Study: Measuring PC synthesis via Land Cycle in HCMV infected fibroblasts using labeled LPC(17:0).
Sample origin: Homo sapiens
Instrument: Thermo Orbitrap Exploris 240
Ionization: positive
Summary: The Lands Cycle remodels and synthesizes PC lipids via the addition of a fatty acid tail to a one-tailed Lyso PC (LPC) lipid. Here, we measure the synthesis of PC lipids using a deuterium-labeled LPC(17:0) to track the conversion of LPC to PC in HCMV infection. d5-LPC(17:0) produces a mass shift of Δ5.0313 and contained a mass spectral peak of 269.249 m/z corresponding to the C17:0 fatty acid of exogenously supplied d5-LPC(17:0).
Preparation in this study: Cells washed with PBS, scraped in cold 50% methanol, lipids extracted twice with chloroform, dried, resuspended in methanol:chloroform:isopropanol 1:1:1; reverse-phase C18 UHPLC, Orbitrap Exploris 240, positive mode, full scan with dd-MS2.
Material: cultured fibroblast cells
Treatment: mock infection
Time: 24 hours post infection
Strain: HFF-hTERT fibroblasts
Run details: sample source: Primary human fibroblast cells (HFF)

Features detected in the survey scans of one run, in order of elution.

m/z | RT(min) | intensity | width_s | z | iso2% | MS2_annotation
231.035 | 1.75 | 1.2e6 | 24 | 1 | - |
442.337 | 1.81 | 1.4e6 | 26 | 1 | 3 |
327.141 | 1.87 | 3.7e6 | 18 | 1 | - |
452.103 | 1.87 | 1.2e6 | 21 | - | - |
429.118 | 1.94 | 1.4e7 | 29 | 1 | 4 |
451.100 | 1.94 | 4.9e6 | 24 | - | - |
439.285 | 1.97 | 2.3e6 | 14 | - | - |
267.123 | 1.98 | 9.0e6 | 31 | 1 | - | C14H19O5+
341.196 | 1.98 | 6.7e6 | 31 | 1 | 3 |
419.240 | 1.99 | 1.4e7 | 14 | 1 | 3 |
440.281 | 1.99 | 9.8e6 | 29 | 1 | 4 |
414.285 | 1.99 | 7.1e6 | 30 | 1 | 4 |
446.144 | 1.99 | 6.5e6 | 30 | 1 | 4 |
285.133 | 1.99 | 4.4e6 | 31 | 1 | - | C14H21O6+
445.236 | 1.99 | 4.2e6 | 10 | 1 | - |
397.259 | 1.99 | 3.8e6 | 31 | 1 | - |
323.185 | 1.99 | 2.5e6 | 31 | 1 | 3 | C18H27O5+
484.288 | 1.99 | 1.3e6 | 11 | 1 | - |
558.421 | 2.00 | 3.2e6 | 29 | - | - |
473.144 | 2.00 | 1.6e6 | 23 | - | - |
500.379 | 2.10 | 2.9e6 | 30 | 1 | - | C24H50O9 [M+NH4]+
616.463 | 2.18 | 3.0e6 | 27 | - | - | C30H66NO11+
386.095 | 2.18 | 2.3e6 | 28 | - | - |
209.190 | 2.18 | 1.9e6 | 42 | - | - | C14H25O+
407.074 | 2.24 | 3.9e6 | 33 | - | - |
402.118 | 2.25 | 7.9e6 | 29 | 1 | - |
643.142 | 2.25 | 2.1e6 | 28 | - | - |
621.158 | 2.25 | 1.7e6 | 26 | - | - |
638.187 | 2.26 | 5.2e6 | 28 | 1 | 10 |
385.092 | 2.28 | 1.0e7 | 31 | - | - |
597.169 | 2.28 | 1.4e6 | 30 | - | - |
577.134 | 2.32 | 2.7e7 | 30 | 1 | - |
599.116 | 2.33 | 1.6e7 | 36 | 1 | 8 |
1175.242 | 2.33 | 3.2e6 | 27 | 1 | 32 |
983.200 | 2.33 | 2.0e6 | 19 | 1 | 23 |
657.075 | 2.33 | 1.3e6 | 36 | 1 | 35 |
1170.286 | 2.34 | 1.9e6 | 11 | 1 | 32 |
594.160 | 2.35 | 1.1e8 | 30 | 1 | 7 |
579.140 | 2.35 | 2.1e6 | 23 | - | - |
674.505 | 2.35 | 1.5e6 | 28 | 1 | 10 |
615.090 | 2.58 | 1.3e6 | 36 | - | - |
678.254 | 2.60 | 3.1e6 | 31 | - | - |
679.258 | 2.65 | 1.3e6 | 29 | 1 | - |
830.229 | 2.69 | 3.4e6 | 15 | 1 | - |
791.158 | 3.56 | 2.0e6 | 43 | 1 | 14 |
786.203 | 3.58 | 4.7e6 | 43 | 1 | 12 |
978.245 | 4.19 | 3.6e6 | 18 | 1 | 21 |
983.200 | 4.19 | 1.9e6 | 18 | 1 | 19 |
1170.287 | 4.30 | 2.5e6 | 15 | 1 | 28 |
520.340 | 4.30 | 1.8e6 | 23 | 1 | 5 | LPC 18:2, C26H50NO7P [M+H]+
502.293 | 4.31 | 1.5e6 | 28 | 1 | - | C23H46NNaO7P+
315.174 | 4.49 | 2.2e6 | 14 | 1 | - |
496.340 | 4.57 | 2.3e7 | 16 | 1 | 4 | LPC 16:0, C24H50NO7P [M+H]+
518.322 | 4.57 | 1.2e6 | 17 | - | - | LPC 16:0, C24H50NO7P [M+Na]+
269.099 | 4.64 | 1.4e6 | 13 | 1 | - |
522.355 | 4.65 | 1.4e7 | 14 | 1 | - | LPC 18:1, C26H52NO7P [M+H]+
480.309 | 4.67 | 1.4e6 | 18 | 1 | 5 | LPE 18:1, C23H46NO7P [M+H]+
650.439 | 4.91 | 4.0e6 | 11 | 1 | 8 |
676.454 | 5.01 | 3.1e6 | 12 | 1 | - |
278.245 | 5.03 | 1.9e6 | 9 | 1 | - |
674.462 | 5.04 | 2.2e6 | 7 | 1 | - |
256.263 | 5.08 | 6.4e7 | 9 | 1 | 1 |
511.520 | 5.09 | 1.8e6 | 8 | - | - |
546.353 | 5.12 | 1.2e6 | 9 | 1 | - | C26H54NNaO7P+
524.371 | 5.13 | 2.0e7 | 8 | 1 | 5 | LPC 18:0, C26H54NO7P [M+H]+
482.324 | 5.14 | 1.6e6 | 8 | 1 | 6 |
530.441 | 5.16 | 2.1e6 | 12 | 1 | - |
353.266 | 5.18 | 8.0e6 | 8 | 1 | 3 |
313.274 | 5.18 | 5.8e6 | 8 | 1 | 2 | C19H37O3+
331.284 | 5.18 | 3.4e6 | 8 | 1 | 3 |
282.279 | 5.21 | 4.6e6 | 8 | 1 | - |
270.279 | 5.24 | 2.7e6 | 9 | - | - |
582.202 | 5.25 | 2.6e6 | 6 | 1 | 28 |
696.481 | 5.30 | 1.9e6 | 7 | 1 | 10 |
379.282 | 5.31 | 1.4e6 | 7 | 1 | 3 |
413.324 | 5.35 | 1.7e6 | 6 | 1 | 3 |
722.497 | 5.41 | 1.4e6 | 7 | 1 | - |
339.287 | 5.54 | 1.7e6 | 6 | 1 | - |
567.582 | 5.57 | 1.8e6 | 3 | 1 | 8 |
284.295 | 5.58 | 6.4e7 | 6 | 1 | 2 |
306.277 | 5.58 | 2.0e6 | 5 | 1 | - |
365.303 | 5.62 | 1.2e6 | 6 | 1 | - |
341.305 | 5.65 | 5.5e7 | 5 | 1 | 3 |
359.316 | 5.65 | 4.7e7 | 4 | 1 | 3 |
376.342 | 5.65 | 6.9e6 | 4 | 1 | 3 |
402.338 | 5.65 | 6.6e6 | 5 | 1 | 4 |
285.279 | 5.65 | 3.2e6 | 5 | 1 | - |
460.436 | 5.65 | 2.7e6 | 5 | 1 | 5 |
267.268 | 5.65 | 2.2e6 | 4 | 1 | - | C18H35O+
381.298 | 5.66 | 4.2e7 | 6 | 1 | 3 |
739.606 | 5.66 | 1.3e7 | 4 | 1 | 12 |
742.636 | 5.66 | 1.2e7 | 3 | 1 | 13 |
826.730 | 5.66 | 7.1e6 | 3 | 1 | 18 |
747.592 | 5.66 | 6.6e6 | 3 | 1 | 11 |
741.640 | 5.66 | 3.0e6 | 3 | - | - |
407.294 | 5.66 | 2.9e6 | 7 | 1 | 3 |
765.602 | 5.66 | 2.1e6 | 5 | 1 | 12 |
825.734 | 5.66 | 1.6e6 | 4 | - | - |
812.714 | 5.66 | 1.5e6 | 3 | 1 | 13 |
746.595 | 5.66 | 1.5e6 | 3 | - | - |
385.312 | 5.66 | 1.4e6 | 6 | 1 | - |
1108.932 | 5.68 | 1.3e6 | 3 | - | - |
401.341 | 5.78 | 2.9e6 | 4 | 1 | 4 |
748.549 | 5.78 | 1.7e6 | 13 | - | - |
391.284 | 5.93 | 5.0e7 | 4 | 1 | 3 |
492.405 | 5.93 | 2.2e7 | 5 | 1 | 5 |
413.266 | 5.93 | 1.1e7 | 5 | 1 | 4 |
478.389 | 5.93 | 4.4e6 | 5 | 1 | 6 |
279.159 | 5.93 | 3.0e6 | 4 | 1 | 1 |
803.543 | 5.93 | 2.7e6 | 4 | 1 | 14 |
450.358 | 5.93 | 2.6e6 | 5 | 1 | 5 |
774.564 | 5.93 | 1.6e6 | 14 | 1 | - |
798.588 | 5.93 | 1.3e6 | 3 | 1 | - |
371.316 | 5.96 | 9.3e6 | 4 | 1 | 3 |
472.436 | 5.96 | 2.9e6 | 4 | 1 | 3 |
1153.720 | 6.01 | 5.5e6 | 4 | 1 | 25 |
1175.702 | 6.01 | 3.4e6 | 4 | 1 | 24 |
540.426 | 6.02 | 2.1e6 | 4 | 1 | 6 |
312.326 | 6.02 | 1.7e6 | 9 | 1 | - |
650.476 | 6.06 | 1.3e6 | 5 | 1 | 11 |
338.342 | 6.07 | 4.8e7 | 5 | 1 | 3 | C22H43NO [M+H]+
360.324 | 6.07 | 4.3e6 | 4 | 1 | 3 |
776.580 | 6.07 | 3.7e6 | 12 | 1 | 14 |
675.676 | 6.07 | 3.3e6 | 3 | 1 | 11 |
439.462 | 6.07 | 2.4e6 | 5 | 1 | 6 |
321.315 | 6.07 | 1.6e6 | 4 | 1 | - | C22H41O+
558.473 | 6.14 | 9.5e6 | 6 | 1 | 7 |
397.331 | 6.14 | 3.9e6 | 7 | 1 | 4 | C24H45O4+
563.428 | 6.14 | 2.7e6 | 7 | 1 | 7 |
369.300 | 6.14 | 1.8e6 | 8 | 1 | - | C22H41O4+
642.567 | 6.15 | 7.8e6 | 6 | 1 | 10 |
676.491 | 6.15 | 4.0e6 | 7 | 1 | 7 | PC 28:1, C36H70NO8P [M+H]+
628.551 | 6.15 | 1.7e6 | 4 | 1 | 9 |
1227.757 | 6.22 | 1.4e6 | 4 | 1 | 28 |
1249.739 | 6.22 | 1.3e6 | 4 | 1 | 29 |
804.611 | 6.25 | 2.0e6 | 9 | 1 | 12 |
838.559 | 6.25 | 1.8e6 | 6 | 1 | - |
702.507 | 6.27 | 4.1e6 | 15 | - | - |
419.316 | 6.32 | 2.1e6 | 15 | 1 | - |
675.544 | 6.34 | 2.0e7 | 6 | 1 | 10 | C37H75N2O6P [M+H]+
697.526 | 6.34 | 2.2e6 | 6 | 1 | 10 | C37H75N2NaO6P+
852.560 | 6.35 | 2.0e6 | 6 | 1 | 12 |
857.515 | 6.35 | 1.4e6 | 6 | 1 | - | C43H79O13P [M+Na]+
690.507 | 6.37 | 2.2e6 | 8 | 1 | 10 |
762.624 | 6.37 | 2.1e6 | 5 | 1 | 12 |
1024.678 | 6.38 | 8.3e6 | 4 | 1 | 20 |
703.510 | 6.38 | 1.9e6 | 14 | - | - |
520.436 | 6.38 | 1.6e6 | 13 | - | - |
876.560 | 6.38 | 1.4e6 | 4 | 1 | - | C45H83NO13P+
1046.659 | 6.39 | 5.5e6 | 4 | 1 | 19 |
748.549 | 6.39 | 1.4e6 | 13 | 1 | - |
678.507 | 6.41 | 2.6e7 | 7 | 1 | 10 |
700.489 | 6.42 | 1.5e6 | 6 | 1 | - |
701.559 | 6.45 | 1.8e7 | 7 | 1 | 10 | SM 34:2;O2, C39H77N2O6P [M+H]+
723.541 | 6.45 | 1.7e6 | 7 | 1 | 11 |
340.357 | 6.45 | 1.4e6 | 5 | 1 | - |
902.575 | 6.46 | 4.8e6 | 6 | 1 | 17 | PI 38:5, C47H81O13P [M+NH4]+
907.531 | 6.46 | 2.7e6 | 6 | 1 | 23 |
625.519 | 6.46 | 1.3e6 | 6 | 1 | 12 | C41H69O4+
775.546 | 6.49 | 1.3e6 | 5 | 1 | 14 |
339.289 | 6.49 | 1.2e6 | 5 | 1 | - |
677.559 | 6.50 | 5.1e6 | 5 | 1 | 11 |
792.575 | 6.50 | 2.8e6 | 5 | 1 | 15 |
716.522 | 6.50 | 2.4e6 | 16 | 1 | - | C39H74NO8P [M+H]+
797.530 | 6.50 | 2.2e6 | 6 | 1 | 14 | C42H79NaO10P+
802.595 | 6.50 | 1.5e6 | 12 | 1 | - | C44H85NO9P+
728.523 | 6.51 | 6.6e6 | 9 | 1 | - | C40H75NO8P+
366.373 | 6.51 | 1.2e6 | 5 | 1 | - | C24H48NO+
704.522 | 6.54 | 8.5e7 | 8 | 1 | 10 |
689.559 | 6.54 | 1.5e7 | 6 | 1 | 10 |
719.569 | 6.54 | 6.4e6 | 6 | 1 | 11 |
726.504 | 6.54 | 4.3e6 | 8 | 1 | - |
862.625 | 6.55 | 3.6e6 | 4 | 1 | 15 | Hex2Cer 34:1;O2, C46H87NO13 [M+H]+
884.607 | 6.55 | 2.9e6 | 4 | 1 | 16 |
711.541 | 6.55 | 1.7e6 | 6 | 1 | 10 |
707.531 | 6.57 | 1.6e6 | 8 | 1 | - |
778.538 | 6.61 | 2.7e6 | 11 | 1 | - | PC 36:6, C44H76NO8P [M+H]+
878.575 | 6.61 | 1.7e6 | 5 | 1 | - |
429.373 | 6.62 | 3.0e6 | 4 | 1 | 5 | C29H49O2+
854.575 | 6.62 | 2.6e6 | 5 | 1 | 12 |
859.531 | 6.62 | 2.0e6 | 5 | 1 | - | C43H81O13P [M+Na]+
577.519 | 6.62 | 1.7e6 | 5 | 1 | 9 | C37H69O4+
837.548 | 6.62 | 1.2e6 | 5 | 1 | 16 | C43H81O13P [M+H]+
730.538 | 6.65 | 1.3e8 | 11 | 1 | - |
692.522 | 6.65 | 2.3e7 | 6 | 1 | 10 |
754.538 | 6.65 | 8.2e6 | 9 | 1 | - |
752.520 | 6.65 | 4.8e6 | 8 | 1 | - | C40H76NNaO8P+
733.547 | 6.65 | 2.6e6 | 10 | - | - |
750.564 | 6.65 | 2.3e6 | 7 | - | - | C40H81NO9P+
688.491 | 6.65 | 2.3e6 | 6 | 1 | - |
885.546 | 6.70 | 2.9e6 | 5 | 1 | - |
721.585 | 6.70 | 2.3e6 | 4 | 1 | - |
462.147 | 6.71 | 7.3e6 | 4 | 1 | 25 |
429.089 | 6.71 | 5.9e6 | 4 | 1 | 24 |
445.120 | 6.71 | 4.0e6 | 4 | 1 | 19 |
603.535 | 6.71 | 3.5e6 | 5 | 1 | - | C39H71O4+
691.575 | 6.71 | 2.2e6 | 4 | 1 | - | C38H79N2O6P [M+H]+
359.028 | 6.71 | 2.1e6 | 4 | - | - |
664.527 | 6.71 | 1.5e6 | 6 | 1 | - | C36H75NO7P+
718.538 | 6.72 | 5.9e7 | 7 | - | - |
880.591 | 6.72 | 7.9e6 | 5 | 1 | 12 |
804.553 | 6.72 | 6.8e6 | 6 | 1 | - | C46H78NO8P [M+H]+
720.544 | 6.72 | 6.1e6 | 7 | - | - |
742.538 | 6.72 | 3.4e6 | 6 | 1 | - |
863.565 | 6.72 | 3.0e6 | 5 | 1 | - | C45H83O13P [M+H]+
929.594 | 6.72 | 1.4e6 | 5 | - | - |
728.572 | 6.72 | 1.3e6 | 7 | - | - |
537.535 | 6.72 | 1.3e6 | 6 | 1 | - | C34H69N2O2+
741.527 | 6.72 | 1.3e6 | 8 | - | - |
764.639 | 6.73 | 4.0e6 | 6 | 1 | 15 |
1433.106 | 6.73 | 2.2e6 | 4 | 1 | 35 |
726.059 | 6.73 | 2.0e6 | 6 | - | - |
703.574 | 6.75 | 9.2e8 | 5 | 1 | 10 |
725.557 | 6.75 | 3.4e7 | 7 | 1 | 11 |
719.541 | 6.75 | 2.7e7 | 7 | - | - |
1406.142 | 6.75 | 1.0e7 | 3 | 1 | 45 |
729.570 | 6.75 | 4.3e6 | 7 | - | - |
928.591 | 6.75 | 2.0e6 | 5 | - | - | PI 40:6, C49H83O13P [M+NH4]+
762.503 | 6.75 | 1.9e6 | 5 | 1 | - |
721.547 | 6.75 | 1.7e6 | 6 | - | - |
1421.105 | 6.75 | 1.6e6 | 4 | 1 | - |
793.544 | 6.75 | 1.4e6 | 7 | 1 | - |
740.521 | 6.77 | 1.7e6 | 11 | - | - |
904.590 | 6.78 | 1.3e7 | 6 | 1 | - |
776.580 | 6.78 | 6.0e6 | 6 | 1 | 12 |
887.564 | 6.78 | 3.7e6 | 5 | 1 | - |
627.534 | 6.78 | 3.5e6 | 7 | 1 | - | C41H71O4+
909.546 | 6.80 | 3.7e6 | 6 | 1 | - |
738.507 | 6.80 | 2.3e6 | 10 | - | - |
530.441 | 6.81 | 8.8e6 | 10 | 1 | 7 |
722.551 | 6.81 | 1.4e6 | 9 | 1 | - |
700.572 | 6.82 | 2.2e6 | 4 | 1 | - | HexCer 34:1;O2, C40H77NO8 [M+H]+
792.553 | 6.83 | 1.2e6 | 8 | - | - |
706.538 | 6.85 | 3.3e8 | 7 | 1 | 11 |
369.300 | 6.85 | 4.9e6 | 9 | 1 | - | C22H41O4+
1261.815 | 6.85 | 1.6e6 | 5 | 1 | 34 |
892.591 | 6.85 | 1.3e6 | 5 | 1 | - | C46H87NO13P+
728.520 | 6.86 | 1.2e7 | 7 | 1 | - |
535.397 | 6.86 | 1.3e6 | 7 | 1 | - |
780.554 | 6.87 | 2.4e7 | 12 | 1 | - |
762.528 | 6.87 | 6.3e6 | 13 | 1 | - | PS 34:1, C40H76NO10P [M+H]+
614.535 | 6.87 | 5.4e6 | 9 | 1 | - |
930.606 | 6.87 | 2.1e6 | 5 | 1 | - |
600.520 | 6.87 | 1.4e6 | 6 | 1 | - |
744.553 | 6.88 | 2.7e7 | 9 | 1 | 13 |
768.554 | 6.88 | 3.4e6 | 9 | 1 | - |
736.586 | 6.88 | 1.8e6 | 6 | 1 | - |
729.591 | 6.89 | 9.9e6 | 6 | 1 | 11 | C41H82N2O6P+
784.510 | 6.89 | 1.7e6 | 10 | - | - |
858.526 | 6.90 | 1.2e6 | 12 | 1 | - | C46H78NO10P [M+Na]+
510.488 | 6.91 | 1.3e6 | 4 | - | - | C32H63NO3 [M+H]+
810.526 | 6.92 | 1.4e6 | 14 | 1 | - |
727.572 | 6.93 | 6.0e6 | 6 | 1 | - |
492.477 | 6.93 | 2.6e6 | 4 | 1 | - | C32H62NO2+
705.590 | 6.94 | 1.1e8 | 4 | 1 | 11 |
756.554 | 6.94 | 4.0e7 | 14 | 1 | - | C42H79NO8P+
836.544 | 6.94 | 5.4e6 | 13 | 1 | - | PS 40:6, C46H78NO10P [M+H]+
766.535 | 6.94 | 1.4e6 | 10 | - | - | C41H78NNaO8P+
788.544 | 6.95 | 5.0e6 | 20 | 1 | 14 | PS 36:2, C42H78NO10P [M+H]+
732.553 | 6.96 | 8.5e8 | 9 | 1 | 11 |
586.504 | 6.96 | 1.2e7 | 6 | - | - |
670.598 | 6.96 | 5.6e6 | 7 | - | - |
1466.107 | 6.96 | 4.3e6 | 2 | - | - |
770.508 | 6.96 | 1.4e6 | 8 | - | - |
397.331 | 6.97 | 2.1e6 | 8 | 1 | - |
822.524 | 6.97 | 2.0e6 | 8 | - | - |
591.460 | 6.97 | 1.3e6 | 6 | - | - |
690.507 | 6.98 | 8.8e6 | 8 | 1 | - |
587.507 | 6.99 | 3.9e6 | 8 | 1 | - |
712.488 | 6.99 | 1.8e6 | 6 | 1 | - |
754.535 | 7.00 | 2.8e7 | 8 | 1 | - |
717.590 | 7.00 | 1.4e7 | 7 | 1 | - |
794.570 | 7.00 | 4.0e6 | 12 | - | - | C45H81NO8P+
425.362 | 7.00 | 2.9e6 | 6 | 1 | - | C26H49O4+
755.038 | 7.00 | 2.5e6 | 6 | - | - |
743.545 | 7.00 | 1.8e6 | 9 | 2 | - |
1464.100 | 7.01 | 1.0e7 | 6 | 1 | - |
736.565 | 7.01 | 2.5e6 | 8 | - | - |
671.601 | 7.01 | 2.3e6 | 7 | - | - |
1467.111 | 7.01 | 1.5e6 | 3 | - | - |
1422.055 | 7.01 | 1.2e6 | 6 | 1 | - |
795.573 | 7.04 | 1.7e6 | 12 | - | - |
719.598 | 7.04 | 1.4e6 | 7 | - | - |
911.562 | 7.06 | 4.3e6 | 5 | 1 | 15 | C47H85NaO13P+
806.569 | 7.07 | 4.7e7 | 7 | 1 | - | PC 38:6, C46H80NO8P [M+H]+
906.606 | 7.07 | 3.4e7 | 3 | 1 | 16 | PI 38:3, C47H85O13P [M+NH4]+
629.550 | 7.07 | 1.1e7 | 4 | 1 | 12 |
889.580 | 7.07 | 9.7e6 | 4 | 1 | 18 |
518.493 | 7.07 | 6.2e6 | 4 | 1 | - | C34H64NO2+
882.606 | 7.07 | 5.6e6 | 4 | 1 | 16 |
1490.115 | 7.07 | 3.0e6 | 4 | 1 | - |
605.550 | 7.07 | 2.9e6 | 4 | 1 | - | C39H73O4+
536.504 | 7.07 | 2.7e6 | 4 | 1 | - | C34H65NO3 [M+H]+
865.579 | 7.07 | 2.5e6 | 3 | 1 | - | C45H85O13P [M+H]+
839.563 | 7.07 | 2.0e6 | 10 | - | - |
1466.911 | 7.07 | 1.9e6 | 5 | 1 | 28 |
777.548 | 7.07 | 1.5e6 | 6 | - | - |
720.554 | 7.11 | 8.4e7 | 7 | 1 | 10 |
716.522 | 7.11 | 2.8e7 | 6 | 1 | - | C39H75NO8P+
764.522 | 7.11 | 2.3e7 | 5 | 1 | - |
738.505 | 7.11 | 2.2e6 | 5 | 1 | - | C39H74NNaO8P+
369.352 | 7.11 | 1.8e6 | 5 | 1 | - |
1237.814 | 7.12 | 3.2e6 | 5 | 1 | 28 |
1516.131 | 7.12 | 2.0e6 | 5 | 1 | 40 |
786.504 | 7.12 | 1.5e6 | 6 | 1 | - |
758.569 | 7.13 | 6.7e8 | 9 | 1 | 13 | PC 34:2, C42H80NO8P [M+H]+
782.569 | 7.13 | 1.6e8 | 6 | 1 | - |
690.543 | 7.13 | 5.5e6 | 8 | 1 | - | C38H77NO7P+
932.623 | 7.13 | 1.9e6 | 6 | 1 | - | PI 40:4, C49H87O13P [M+NH4]+
1522.085 | 7.13 | 1.4e6 | 4 | 1 | - |
776.543 | 7.14 | 1.6e6 | 9 | - | - | PS 35:1, C41H78NO10P [M+H]+
762.503 | 7.14 | 1.3e6 | 6 | 1 | - |
1540.132 | 7.14 | 1.3e6 | 4 | 1 | - |
435.326 | 7.15 | 5.9e7 | 5 | 1 | 6 |
740.522 | 7.15 | 2.2e7 | 4 | 1 | - |
722.512 | 7.15 | 1.5e7 | 4 | 1 | 11 |
838.559 | 7.15 | 3.1e6 | 14 | - | - |
780.551 | 7.16 | 1.2e7 | 11 | 1 | - | C42H80NO8P [M+Na]+
814.559 | 7.16 | 6.6e6 | 12 | 1 | - |
284.295 | 7.16 | 1.9e6 | 23 | - | - |
338.342 | 7.16 | 1.3e6 | 4 | - | - |
1263.830 | 7.17 | 1.7e7 | 4 | 1 | 31 |
804.551 | 7.17 | 2.8e6 | 7 | 1 | - |
832.585 | 7.18 | 2.3e7 | 9 | 1 | - | C48H82NO8P [M+H]+
1285.811 | 7.18 | 2.8e6 | 4 | 1 | 38 |
506.493 | 7.18 | 2.5e6 | 4 | 1 | - | C33H65NO3 [M+H-H2O]+
909.625 | 7.18 | 1.9e6 | 6 | 1 | - |
758.221 | 7.18 | 1.2e6 | 16 | - | - |
770.569 | 7.19 | 7.5e6 | 17 | 1 | - |
719.606 | 7.19 | 3.1e6 | 7 | - | - | C40H83N2O6P [M+H]+
920.621 | 7.19 | 1.4e6 | 5 | 1 | 26 |
766.573 | 7.20 | 1.5e6 | 7 | - | - | C44H81NO7P+
790.537 | 7.21 | 1.0e7 | 5 | 1 | 15 |
720.609 | 7.22 | 1.6e6 | 7 | - | - |
692.559 | 7.23 | 8.5e6 | 8 | 1 | - |
704.523 | 7.23 | 4.3e6 | 6 | 1 | - |
908.621 | 7.23 | 3.0e6 | 7 | - | - |
820.584 | 7.23 | 1.8e6 | 17 | 1 | - |
746.569 | 7.24 | 2.1e8 | 8 | 1 | 12 |
808.585 | 7.24 | 1.4e8 | 7 | 1 | - |
811.595 | 7.24 | 4.4e6 | 7 | - | - |
830.567 | 7.24 | 2.8e6 | 8 | 1 | - |
749.532 | 7.24 | 2.7e6 | 6 | - | - |
753.588 | 7.24 | 1.7e6 | 7 | 1 | - | C41H83N2O6P [M+Na]+
731.606 | 7.25 | 6.1e7 | 5 | 1 | 12 |
766.538 | 7.25 | 3.7e7 | 5 | 1 | 19 | C43H77NO8P+
791.563 | 7.25 | 1.8e7 | 10 | 1 | - |
1580.100 | 7.25 | 1.4e6 | 6 | - | - |
788.518 | 7.26 | 3.0e6 | 6 | 1 | - |
1556.088 | 7.27 | 1.6e6 | 4 | 1 | 52 |
503.107 | 7.27 | 1.2e6 | 4 | 1 | - |
784.585 | 7.28 | 1.7e8 | 10 | 1 | - |
790.559 | 7.28 | 3.7e7 | 10 | - | - |
796.585 | 7.28 | 1.1e7 | 10 | 1 | - |
742.538 | 7.28 | 7.5e6 | 9 | 1 | - | C41H77NO8P+
536.165 | 7.28 | 6.0e6 | 4 | 1 | 30 |
674.512 | 7.28 | 2.8e6 | 8 | 1 | - |
716.559 | 7.30 | 1.1e7 | 10 | 1 | - |
812.542 | 7.30 | 6.3e6 | 10 | 1 | - |
840.575 | 7.30 | 2.0e6 | 14 | - | - |
858.600 | 7.30 | 1.3e6 | 10 | 1 | - | PC 42:8, C50H84NO8P [M+H]+
730.538 | 7.33 | 3.6e6 | 9 | 1 | - |
795.571 | 7.33 | 1.4e6 | 4 | - | - |
484.415 | 7.33 | 1.3e6 | 4 | - | - |
756.551 | 7.34 | 1.4e7 | 6 | 1 | - |
793.559 | 7.34 | 2.0e6 | 7 | - | - |
563.428 | 7.35 | 1.8e6 | 4 | 1 | - |
734.569 | 7.36 | 5.2e8 | 6 | 1 | 11 |
772.585 | 7.36 | 7.2e7 | 9 | 1 | 15 | C43H83NO8P+
397.331 | 7.36 | 9.9e6 | 6 | 1 | - |
794.626 | 7.36 | 6.2e6 | 6 | 1 | 13 |
692.523 | 7.36 | 2.7e6 | 5 | 1 | - | C37H75NO8P+
1468.131 | 7.36 | 2.6e6 | 4 | 1 | 43 |
794.567 | 7.36 | 2.4e6 | 9 | - | - | C43H82NNaO8P+
748.528 | 7.37 | 3.5e7 | 5 | 1 | - |
718.575 | 7.37 | 2.2e7 | 9 | 1 | 13 |
558.473 | 7.37 | 2.2e7 | 6 | 1 | 7 |
834.600 | 7.37 | 1.6e7 | 10 | 1 | - |
642.566 | 7.37 | 9.8e6 | 5 | 1 | 13 |
369.300 | 7.37 | 4.3e6 | 5 | 1 | - | C22H41O4+
770.510 | 7.37 | 4.2e6 | 4 | 1 | - |
757.621 | 7.37 | 3.2e6 | 6 | 1 | - | C43H86N2O6P+
628.550 | 7.37 | 2.5e6 | 4 | - | - |
600.520 | 7.37 | 1.7e6 | 3 | 1 | - |
1482.088 | 7.37 | 1.6e6 | 3 | 1 | - |
817.578 | 7.37 | 1.3e6 | 19 | - | - |
721.645 | 7.38 | 2.0e6 | 5 | 1 | - |
704.558 | 7.39 | 2.6e6 | 7 | 1 | - |
766.574 | 7.40 | 1.1e7 | 7 | 1 | - |
747.512 | 7.40 | 1.5e6 | 5 | - | - |
782.567 | 7.41 | 2.8e7 | 8 | - | - | C42H82NNaO8P+
744.590 | 7.41 | 9.4e6 | 9 | - | - |
1494.146 | 7.41 | 8.3e6 | 5 | 1 | - |
1544.161 | 7.41 | 5.8e6 | 5 | 1 | - |
1508.101 | 7.41 | 4.6e6 | 5 | 1 | - |
742.574 | 7.41 | 2.5e6 | 9 | - | - |
804.621 | 7.41 | 2.1e6 | 6 | - | - |
798.540 | 7.41 | 1.7e6 | 7 | - | - |
1518.148 | 7.41 | 1.5e6 | 4 | 1 | - |
1569.166 | 7.41 | 1.5e6 | 3 | - | - |
